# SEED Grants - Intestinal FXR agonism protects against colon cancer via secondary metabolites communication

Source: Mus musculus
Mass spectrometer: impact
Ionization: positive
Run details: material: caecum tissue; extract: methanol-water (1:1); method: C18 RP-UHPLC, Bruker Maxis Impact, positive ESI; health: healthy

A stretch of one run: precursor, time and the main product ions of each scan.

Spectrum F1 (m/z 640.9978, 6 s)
strong (>30%): 602.0125 312.9164 292.0199 217.0051 434.9583 358.9833 502.5518 559.3413 393.0273 641.0032 623.0258
medium (5-30%): 366.0123 509.2517 397.9320 622.0546 462.8632 482.8923

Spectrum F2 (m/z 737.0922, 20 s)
strong (>30%): 622.0286
medium (5-30%): 116.0714 623.0329 118.0861 540.0087
weak (<5%): 101.0611 100.0783 117.0748

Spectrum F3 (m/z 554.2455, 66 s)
strong (>30%): 136.0768
medium (5-30%): 217.0841 374.0667 199.0711 144.0629 263.1363 181.0590 362.1583 362.1279 377.0784 346.0763 440.2484 153.1258 85.0437 405.1083 353.0452 137.0804 352.1641 223.0696 307.0699 415.1028 468.1469 220.0967 425.9567 224.1455 172.0264 228.1435 345.0944

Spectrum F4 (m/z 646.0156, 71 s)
strong (>30%): 644.0126
medium (5-30%): 171.1124 300.1552 481.5808 262.9482 537.3572 549.1322 646.0204 457.0842 138.0555 552.7912 199.1812 284.9707 532.3265 127.0572 329.1847 171.0263 384.1863 373.2112 387.1206 292.0316 328.1241 164.9351 170.0549 574.7111 129.1011 474.0401 391.1479

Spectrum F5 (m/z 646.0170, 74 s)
strong (>30%): 644.0152
medium (5-30%): 300.1564 133.0596 171.1140 243.1482 243.9434 197.1287 136.0792 565.0719 602.0067 196.0775 143.1202 243.1318 393.1136 499.2128 622.0626 302.1538
weak (<5%): 496.1593 399.4697 199.0726 273.0315 520.4999 351.0878 418.1461 272.1595 432.0657 571.8210 220.1524

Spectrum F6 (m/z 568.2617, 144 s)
strong (>30%): 136.0757 362.1364
medium (5-30%): 199.0722 189.0877 235.1399 263.1359 363.1360 189.1237 217.0812 377.0429
weak (<5%): 398.4459 144.0597 380.1472 137.0774 119.0494 352.1398 240.1506 236.1470 284.1088 374.0874 321.1070 384.1130 222.9380 127.0434 331.1391 258.9852 91.0611 228.9701

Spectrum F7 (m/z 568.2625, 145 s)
strong (>30%): 136.0759
medium (5-30%): 362.1329 217.0814 235.1455 380.1450 137.0777 199.0741 189.0914 381.1449 263.1400 144.0609 155.0838
weak (<5%): 479.2143 189.1216 433.2050 247.1038 136.1355 236.1458 401.1422 216.0976 336.1205 363.1380 367.2035 211.1697 334.1418 146.0719 203.0704 330.0043

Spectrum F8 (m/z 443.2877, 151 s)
strong (>30%): 217.1179
medium (5-30%): 218.1219 199.1803 86.0941 110.0757 226.1543 308.0291 171.1099 219.1261 216.0947 209.0930
weak (<5%): 129.1053 201.1264 430.2164 129.0700 185.0918 280.1275 261.1209 155.0883 255.1600 101.0687 223.1535 120.0845 173.0928 262.1553 84.0469 147.0876 153.0995

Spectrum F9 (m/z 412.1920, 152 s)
strong (>30%): 136.0757
medium (5-30%): 137.0803 235.1410 150.0578 120.0785 209.0933 153.0724 236.1473 232.1279 201.1214
weak (<5%): 249.1243 181.0966 207.1256 274.1061 155.1166 270.1014 105.0518 346.1397 169.1038 184.0767 230.0795 144.0633 118.0620 180.0705 207.0693 87.0493 165.0582 148.0586

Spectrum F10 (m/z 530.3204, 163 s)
strong (>30%): 197.1272 169.1347 199.1088 187.1456 530.3190 181.0978 171.1133 431.2504 215.1392 294.1794 312.1914 298.1748 280.1660 411.2559
medium (5-30%): 233.1504 110.0725 253.0934 273.1479 316.1819 155.0836 299.1790 262.1555 383.2640 432.2509 513.3096 153.1039 383.1313 334.1992

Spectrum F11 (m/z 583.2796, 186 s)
strong (>30%): 136.0757
medium (5-30%): 338.1801 184.1544 320.1693 102.0559 239.1125 110.0705 211.1455 549.3268 322.1554 259.1505 240.1122 86.0987 195.0884 558.0123 129.1053 119.0481 350.1318 213.0938 186.0889 183.1470 461.1067 208.1138 467.6758 319.1662 147.1196 212.1458 295.1826

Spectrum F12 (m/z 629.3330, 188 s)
strong (>30%): 445.2114
medium (5-30%): 446.2123 348.1565 199.1084 251.1028 314.1729 447.2172 349.1635 126.0539 169.0993 312.1355
weak (<5%): 171.1089 243.1327 296.1611 314.1131 330.1442 197.1327 629.3267 213.1638 132.1248 398.6676 265.9889 235.1143 500.1429 185.1652 402.1780 252.1366 399.7064

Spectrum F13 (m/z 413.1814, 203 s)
strong (>30%): 221.1286 120.0815
medium (5-30%): 176.1053 110.0714 136.0772 235.1177 129.1034 177.1070 166.0615 119.0733 137.0776 188.0721 207.1231 190.0977 119.0509 133.0832 294.1622 313.1486 118.0643 101.0850 297.1192 121.0846 160.0782 158.0972 127.0860
weak (<5%): 98.0096 397.1854 144.0803

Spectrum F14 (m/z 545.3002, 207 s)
strong (>30%): 435.1993 302.1656 407.2049 169.1345 245.1859 169.0982 187.1075
medium (5-30%): 197.1292 338.1461 110.0710 366.1416 215.1009 221.1019 267.1084 438.2509 298.1403 532.2492 316.1717 441.3027 235.1159 310.2107 408.2079 436.2014 438.7534 373.2062 372.7070 213.1577 334.1914

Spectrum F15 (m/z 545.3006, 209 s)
strong (>30%): 302.1678 187.1071 435.1988 110.0718 169.0965 407.2038 169.1338 245.1862 316.1679 215.1043 298.1417 267.1071 235.1180 338.1447
medium (5-30%): 366.1467 197.1275 302.6687 239.1133 221.1022 141.1041 249.0940 506.2762 438.2591 436.2030 303.1712 441.3073 532.2626 413.1690

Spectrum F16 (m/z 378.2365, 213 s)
strong (>30%): 120.0818
medium (5-30%): 219.1474 213.0889 170.0599 287.9488 262.1022 129.1019 121.0839 180.0968 188.0942 349.2395 290.9836 110.0644 336.1422 227.9224 217.1349 272.1477 132.1048 350.1313 260.9511 224.0872 273.1374 297.9911 298.1125 322.1182 332.9710 364.1909 123.9918

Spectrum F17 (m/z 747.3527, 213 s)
strong (>30%): 245.0759 229.0820 358.1254 215.1386 457.1935
medium (5-30%): 185.1662 330.1289 314.2053 671.3084 114.0565 187.1454 359.1267 230.1133 228.1336 217.0809 213.1595 325.1892 720.8348 721.8354 308.1608 721.3400 614.7661 185.0542 298.1399 280.1660 411.1867 246.0821 557.2454

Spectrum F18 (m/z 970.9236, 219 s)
strong (>30%): 358.1244 457.1934 245.0772 229.0817
medium (5-30%): 970.9200 686.2969 359.1279 781.3740 668.2864 458.1972 930.3156 369.1254 330.1310 815.2848 782.3767 102.0556 701.2372 669.2920 557.1854 898.4523 585.2511 429.2011 442.2662 899.4584 687.2982 230.1123 799.3831 440.2518

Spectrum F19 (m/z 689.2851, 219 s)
strong (>30%): 344.1729 689.2840 343.1644 591.3179
medium (5-30%): 565.3018 469.2566 378.6852 466.2341 440.2201 564.2043 345.1759 592.3224 470.2568 565.2068 566.2999 468.2478 622.0428 159.0903
weak (<5%): 623.0281 169.0681 329.1554 273.1206 327.1699 602.0187 180.0980 346.1801 167.0231 156.0765

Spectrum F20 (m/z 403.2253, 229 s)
strong (>30%): 120.0808 159.1124 167.0823 185.0910
medium (5-30%): 187.1082 245.1283 314.1493 157.0990 160.1132 332.1645 334.1699 175.1130 217.1351 280.1642 298.1772 183.1123 188.1137 227.1728 114.0931 367.1982 173.1253 86.0951 193.0696 199.1479 168.0851 271.1803 103.0571 284.0434

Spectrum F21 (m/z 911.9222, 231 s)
strong (>30%): 358.1251 457.1935 245.0772 229.0823
medium (5-30%): 668.2894 811.3068 781.3702 686.2969 330.1296 458.1962 359.1262 696.2789 438.1833 782.3751 582.2365 250.1217 429.1969 669.2890 898.4437 212.1040 687.2979 799.3762 230.0836 311.1714 812.3098 230.1122 585.2490 439.1851

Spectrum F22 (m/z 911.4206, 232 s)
strong (>30%): 358.1239 457.1932 245.0763
medium (5-30%): 229.0821 686.2989 668.2890 811.3137 781.3698 696.2839 359.1343 669.2915 458.1970 582.2338 782.3743 250.1242 438.1837 687.2957 585.2488 429.2049 812.3050 360.1286 102.0578 343.1988 898.4481 230.1145 217.0856 697.2750 230.0851

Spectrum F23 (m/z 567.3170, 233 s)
strong (>30%): 567.3185 345.1806 442.2342 470.2647
medium (5-30%): 443.2354 129.1013 422.2042 120.0812 346.1873 471.2686 166.0824 373.1448 444.2396 156.0748 180.1012 126.0924 415.1018 302.1618 349.1188 197.0721 344.1685 539.1926 203.0617 291.1317 347.1809 136.1426 343.1573 182.0604

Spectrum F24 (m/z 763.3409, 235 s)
strong (>30%): 358.1238 229.0818 245.0772 215.1392 457.1942
medium (5-30%): 114.0559 217.0826 442.2628 359.1272 212.1002 325.1855 187.1453 230.1147 237.1199 493.2788 397.2395 458.1957 329.1779 715.2934 230.0772 213.1586 231.1129 351.1177 745.3167 205.0932 330.1275 407.2374 439.1825

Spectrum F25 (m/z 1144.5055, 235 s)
strong (>30%): 358.1254 457.1919 781.3759 686.3030 1144.5079
medium (5-30%): 245.0769 359.1255 668.3043 898.4539 229.0839 458.1968 687.3026 799.3857 715.2864 782.3720 899.4665 585.2437 493.2770 228.1277 800.3816 783.3775 442.2706 669.2818 330.1297 329.1829 344.1492 429.1984 494.2831

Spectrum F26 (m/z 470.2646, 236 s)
strong (>30%): 345.1794 470.2635
medium (5-30%): 346.1837 166.0874 285.1572 344.1711 199.1821
weak (<5%): 180.1028 347.1858 126.0898 327.1680 272.1494 178.0858 227.1712 156.0796 179.0914 152.0706 195.0845 124.0770 273.1593 175.1118 120.0823

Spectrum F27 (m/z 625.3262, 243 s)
strong (>30%): 622.0286 623.0316
medium (5-30%): 466.2334 540.0056 467.2385 468.2463 591.3165
weak (<5%): 477.9897 558.0197 393.9714 541.0096 475.9958 344.1722 592.3225 415.9718 331.9539 455.9859

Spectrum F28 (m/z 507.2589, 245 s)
strong (>30%): 180.1018 382.1781 203.0816 171.0924 144.0813 166.0874
medium (5-30%): 303.1724 309.1613 235.1234 308.1513 365.1483 215.0832 204.0854 217.0972 181.1057 248.1296 172.0948 154.0649 249.1410 307.1414 293.1243 383.1753 310.1578
weak (<5%): 408.1709 167.0872 481.2469 507.2584 417.1404

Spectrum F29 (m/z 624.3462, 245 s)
strong (>30%): 622.0290
medium (5-30%): 540.0065 477.9901
weak (<5%): 558.0167 475.9932 393.9705 455.9889 413.9768 415.9713

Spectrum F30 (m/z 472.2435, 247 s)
strong (>30%): 180.1018
medium (5-30%): 347.1624 181.1041 303.1701 168.0655 348.1665 183.1022 433.2575
weak (<5%): 124.0771 120.0815 108.0430 136.1093 469.2061 462.2066
